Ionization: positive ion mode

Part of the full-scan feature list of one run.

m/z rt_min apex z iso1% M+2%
293.078 1.08 1.0e1 - - -
334.973 1.09 2.0e1 - - -
159.948 1.09 1.3e1 - - -
293.017 1.10 1.4e1 - - -
333.974 1.10 1.1e1 - - -
177.957 1.10 1.0e1 - - -
322.976 1.11 3.6e1 - - -
113.968 1.11 1.8e1 - - -
177.967 1.11 9.0e0 - - -
321.971 1.12 3.4e1 - - -
396.043 1.14 2.2e1 - - -
143.964 1.14 9.1e0 - - -
128.954 1.15 2.2e1 - - -
276.126 1.17 4.8e1 - - -
147.077 1.17 2.3e1 - - -
152.056 1.17 1.1e1 - - -
130.971 1.18 2.1e1 - - -
189.048 1.18 1.4e1 - - -
177.051 1.18 1.2e1 - - -
337.094 1.18 1.0e1 - - -
115.045 1.19 1.2e1 - - -
113.966 1.20 2.5e1 - - -
116.042 1.20 9.1e0 - - -
396.039 1.22 2.3e1 - - -
338.111 1.22 2.2e1 - - -
514.133 1.23 2.2e1 - - -
265.022 1.23 1.2e1 - - -
159.962 1.24 9.1e0 - - -
382.095 1.25 2.1e1 - - -
136.066 1.26 2.8e1 - - -
101.026 1.27 1.6e1 - - -
276.000 1.28 2.9e1 - - -
365.111 1.29 1.4e1 - - -
322.092 1.29 1.1e1 - - -
169.998 1.29 2.5e1 - - -
112.053 1.30 2.4e1 - - -
115.042 1.30 1.9e1 - - -
643.181 1.30 1.3e1 - - -
173.099 1.30 1.2e1 - - -
124.041 1.33 3.6e1 - - -
